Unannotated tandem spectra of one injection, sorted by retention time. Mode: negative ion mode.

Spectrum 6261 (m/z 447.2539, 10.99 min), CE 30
279.2339 / 999

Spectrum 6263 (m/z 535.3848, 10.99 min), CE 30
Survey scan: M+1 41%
123.6162 / 354, 489.3848 / 999

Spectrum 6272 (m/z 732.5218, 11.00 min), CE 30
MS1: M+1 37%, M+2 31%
732.5486 / 999

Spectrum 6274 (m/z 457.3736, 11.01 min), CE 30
313.2604 / 202, 385.3150 / 999, 457.3710 / 226

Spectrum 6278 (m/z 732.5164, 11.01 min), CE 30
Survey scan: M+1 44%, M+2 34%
193.1131 / 999

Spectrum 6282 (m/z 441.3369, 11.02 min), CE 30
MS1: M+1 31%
145.0291 / 304, 162.0603 / 123, 441.3399 / 999

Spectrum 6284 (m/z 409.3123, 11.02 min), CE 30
335.2392 / 165, 409.3123 / 999

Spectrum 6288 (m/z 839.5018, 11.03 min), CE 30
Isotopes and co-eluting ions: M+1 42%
839.5012 / 999, 839.7124 / 23

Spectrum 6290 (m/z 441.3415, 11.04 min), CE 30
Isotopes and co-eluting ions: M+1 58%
118.0406 / 104, 145.0283 / 248, 162.0303 / 72, 441.3420 / 999

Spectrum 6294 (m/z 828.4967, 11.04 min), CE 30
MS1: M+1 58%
100.9332 / 371, 130.9435 / 999

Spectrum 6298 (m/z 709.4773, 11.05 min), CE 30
279.2318 / 999, 391.3227 / 95

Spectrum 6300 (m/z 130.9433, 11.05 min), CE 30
100.9333 / 999

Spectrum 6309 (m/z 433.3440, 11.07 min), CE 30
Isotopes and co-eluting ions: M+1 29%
433.3473 / 999

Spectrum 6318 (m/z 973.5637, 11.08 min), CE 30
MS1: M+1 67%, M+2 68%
397.1384 / 199, 447.0664 / 180, 973.5670 / 999

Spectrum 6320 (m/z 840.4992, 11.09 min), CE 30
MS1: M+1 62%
759.8358 / 41, 840.5032 / 999

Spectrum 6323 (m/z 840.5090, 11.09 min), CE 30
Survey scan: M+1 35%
840.5060 / 999

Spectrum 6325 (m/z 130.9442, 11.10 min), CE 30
100.9334 / 999

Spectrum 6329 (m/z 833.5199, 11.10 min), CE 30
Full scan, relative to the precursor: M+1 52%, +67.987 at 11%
391.2265 / 92, 833.5204 / 999

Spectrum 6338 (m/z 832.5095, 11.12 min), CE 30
352.1299 / 64, 832.5057 / 999

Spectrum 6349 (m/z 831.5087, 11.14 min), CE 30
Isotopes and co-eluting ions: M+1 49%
391.2227 / 100, 831.5049 / 999

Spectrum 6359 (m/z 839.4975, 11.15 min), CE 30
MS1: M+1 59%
308.3989 / 33, 839.5006 / 999

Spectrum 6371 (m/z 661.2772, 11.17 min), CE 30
149.7981 / 300, 152.9964 / 682, 171.0051 / 736, 255.2328 / 999

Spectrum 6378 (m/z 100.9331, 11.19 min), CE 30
100.5200 / 999

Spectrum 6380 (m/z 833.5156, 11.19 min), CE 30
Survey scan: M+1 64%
833.5209 / 999

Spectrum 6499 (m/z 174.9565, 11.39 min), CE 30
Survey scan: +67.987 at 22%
118.9679 / 999

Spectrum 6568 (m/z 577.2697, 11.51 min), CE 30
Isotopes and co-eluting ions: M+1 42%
577.2713 / 999

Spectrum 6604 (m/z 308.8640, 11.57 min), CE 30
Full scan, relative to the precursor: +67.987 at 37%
130.8896 / 999

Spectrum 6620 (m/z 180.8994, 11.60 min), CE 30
178.4433 / 999

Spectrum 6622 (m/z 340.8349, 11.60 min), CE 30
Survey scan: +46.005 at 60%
130.1870 / 999

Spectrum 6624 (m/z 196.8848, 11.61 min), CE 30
152.8925 / 999

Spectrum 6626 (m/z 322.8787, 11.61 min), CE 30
102.9486 / 999

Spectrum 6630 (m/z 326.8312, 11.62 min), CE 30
102.9488 / 503, 136.9086 / 999

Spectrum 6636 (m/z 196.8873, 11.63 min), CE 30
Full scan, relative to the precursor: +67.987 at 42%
152.8951 / 999

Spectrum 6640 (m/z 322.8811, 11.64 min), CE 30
146.9390 / 999

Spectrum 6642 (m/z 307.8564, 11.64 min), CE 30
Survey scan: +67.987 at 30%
156.5685 / 999

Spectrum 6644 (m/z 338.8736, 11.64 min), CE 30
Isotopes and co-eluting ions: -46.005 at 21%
102.9486 / 999

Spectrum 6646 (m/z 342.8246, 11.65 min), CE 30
152.8943 / 999

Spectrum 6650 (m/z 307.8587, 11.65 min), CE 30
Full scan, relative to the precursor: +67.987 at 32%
129.8805 / 999

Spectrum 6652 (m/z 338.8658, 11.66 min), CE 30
102.9488 / 999, 225.0984 / 876

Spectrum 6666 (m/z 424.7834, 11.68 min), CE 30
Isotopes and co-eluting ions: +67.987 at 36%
268.8497 / 999

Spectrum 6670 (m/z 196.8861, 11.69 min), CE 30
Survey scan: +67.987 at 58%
152.8942 / 999

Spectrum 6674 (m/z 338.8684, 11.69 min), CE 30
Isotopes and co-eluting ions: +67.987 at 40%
174.8815 / 999, 203.1645 / 319

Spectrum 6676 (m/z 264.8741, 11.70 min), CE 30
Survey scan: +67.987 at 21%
152.8948 / 999

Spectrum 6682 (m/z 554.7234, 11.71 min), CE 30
290.8018 / 999

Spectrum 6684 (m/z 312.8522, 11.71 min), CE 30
122.9292 / 999

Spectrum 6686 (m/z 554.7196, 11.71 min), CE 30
290.7976 / 999

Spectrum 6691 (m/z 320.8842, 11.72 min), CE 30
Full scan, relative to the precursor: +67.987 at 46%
102.9482 / 999

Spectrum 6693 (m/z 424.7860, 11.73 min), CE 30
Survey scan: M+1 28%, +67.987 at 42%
206.8504 / 999

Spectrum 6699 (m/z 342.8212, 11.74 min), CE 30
152.8947 / 999, 208.8418 / 239

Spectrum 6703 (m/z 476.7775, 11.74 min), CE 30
308.8044 / 999

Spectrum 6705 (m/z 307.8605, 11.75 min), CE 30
129.8788 / 999, 173.8691 / 646

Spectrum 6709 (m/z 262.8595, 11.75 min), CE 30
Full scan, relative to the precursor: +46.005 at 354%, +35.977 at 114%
177.3281 / 999

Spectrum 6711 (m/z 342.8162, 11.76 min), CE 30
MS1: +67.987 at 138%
152.8952 / 999, 208.8387 / 267

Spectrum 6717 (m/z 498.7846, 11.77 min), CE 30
146.9378 / 999

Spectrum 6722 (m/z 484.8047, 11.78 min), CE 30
146.9395 / 999, 218.8674 / 616

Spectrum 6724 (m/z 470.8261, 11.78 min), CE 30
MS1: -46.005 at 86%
190.8732 / 999

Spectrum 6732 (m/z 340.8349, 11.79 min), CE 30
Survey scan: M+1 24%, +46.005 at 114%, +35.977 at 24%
276.9841 / 999

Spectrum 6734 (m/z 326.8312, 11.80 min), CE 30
136.9090 / 999

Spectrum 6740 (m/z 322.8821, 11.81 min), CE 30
102.9490 / 999

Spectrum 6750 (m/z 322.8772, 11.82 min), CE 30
100.9299 / 271, 102.9483 / 999

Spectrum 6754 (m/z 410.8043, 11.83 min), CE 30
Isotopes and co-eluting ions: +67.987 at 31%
153.5342 / 999, 397.5913 / 804

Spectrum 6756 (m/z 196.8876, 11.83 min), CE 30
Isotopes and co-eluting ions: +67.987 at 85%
152.8947 / 999

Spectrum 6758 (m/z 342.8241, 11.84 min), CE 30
152.8952 / 999, 208.8387 / 631

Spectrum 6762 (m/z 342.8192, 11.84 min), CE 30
152.8945 / 999

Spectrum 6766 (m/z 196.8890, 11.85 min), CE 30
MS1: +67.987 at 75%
132.0941 / 258, 152.8954 / 999

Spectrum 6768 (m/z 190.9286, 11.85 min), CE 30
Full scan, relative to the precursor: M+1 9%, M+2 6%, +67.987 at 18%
100.9331 / 406, 102.9478 / 999

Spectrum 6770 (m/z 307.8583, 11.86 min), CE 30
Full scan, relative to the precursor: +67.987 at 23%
129.8810 / 999

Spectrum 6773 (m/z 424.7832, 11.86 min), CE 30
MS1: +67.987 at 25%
206.8510 / 999, 250.8430 / 407

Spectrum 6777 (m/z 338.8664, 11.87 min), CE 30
130.8883 / 999

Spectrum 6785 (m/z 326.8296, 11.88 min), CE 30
136.9085 / 999

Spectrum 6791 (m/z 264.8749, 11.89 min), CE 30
152.8930 / 999

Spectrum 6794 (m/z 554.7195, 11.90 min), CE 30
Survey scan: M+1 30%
487.7807 / 999

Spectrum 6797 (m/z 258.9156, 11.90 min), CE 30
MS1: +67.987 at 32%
102.9486 / 999

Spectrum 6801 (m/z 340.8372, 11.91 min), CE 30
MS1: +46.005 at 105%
150.8982 / 999

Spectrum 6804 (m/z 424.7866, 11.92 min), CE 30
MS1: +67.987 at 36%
250.8396 / 999

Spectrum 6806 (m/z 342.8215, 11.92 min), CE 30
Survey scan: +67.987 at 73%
152.8958 / 999, 208.8399 / 555

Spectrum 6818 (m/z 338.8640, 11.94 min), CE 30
102.9469 / 999, 320.0472 / 526

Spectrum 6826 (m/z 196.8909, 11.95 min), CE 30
152.8941 / 999

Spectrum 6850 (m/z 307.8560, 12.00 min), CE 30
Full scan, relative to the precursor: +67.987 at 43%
101.9413 / 632, 129.8791 / 806, 173.8700 / 999

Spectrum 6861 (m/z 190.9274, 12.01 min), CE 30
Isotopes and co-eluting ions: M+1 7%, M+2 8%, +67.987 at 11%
100.9321 / 999, 102.9493 / 852, 162.9131 / 395

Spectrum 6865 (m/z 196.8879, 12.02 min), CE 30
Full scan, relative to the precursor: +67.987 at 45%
152.8976 / 999

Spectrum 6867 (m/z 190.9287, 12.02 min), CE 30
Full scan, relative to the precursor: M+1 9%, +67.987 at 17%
102.9478 / 999

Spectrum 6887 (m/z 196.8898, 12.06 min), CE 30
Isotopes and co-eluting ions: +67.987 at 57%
152.8945 / 999

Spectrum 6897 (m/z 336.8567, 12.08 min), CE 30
102.9472 / 999

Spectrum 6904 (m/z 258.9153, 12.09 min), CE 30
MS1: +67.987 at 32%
102.9484 / 999

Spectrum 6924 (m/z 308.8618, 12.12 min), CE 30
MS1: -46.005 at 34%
102.9474 / 999

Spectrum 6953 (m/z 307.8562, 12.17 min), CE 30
129.8799 / 999

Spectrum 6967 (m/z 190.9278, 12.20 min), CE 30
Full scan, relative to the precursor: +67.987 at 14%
102.9482 / 999

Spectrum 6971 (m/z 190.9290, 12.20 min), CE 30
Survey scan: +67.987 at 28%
100.9326 / 999

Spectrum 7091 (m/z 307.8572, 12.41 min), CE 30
111.7485 / 999

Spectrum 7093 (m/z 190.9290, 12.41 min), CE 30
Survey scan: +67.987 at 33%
100.9324 / 999

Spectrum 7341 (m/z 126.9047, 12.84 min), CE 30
126.9044 / 999

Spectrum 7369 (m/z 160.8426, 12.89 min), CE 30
104.2415 / 999

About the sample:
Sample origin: Ipomoea batatas
Instrument: Shimadzu LCMS-9030
Study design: Leaf metabolite profiles of four sweet potato cultivars grown in a randomized block trial in South Africa were compared by untargeted LC-MS. The aim was to find biochemical differences between cultivars.
Method: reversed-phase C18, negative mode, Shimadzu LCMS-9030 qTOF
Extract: 80% methanol
Material: leaves
Strain: Bellevue
Run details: chromatography: Reversed phase; Shim pack Velox C18 (100 x 2.1 mm, 2.7 um)
Project: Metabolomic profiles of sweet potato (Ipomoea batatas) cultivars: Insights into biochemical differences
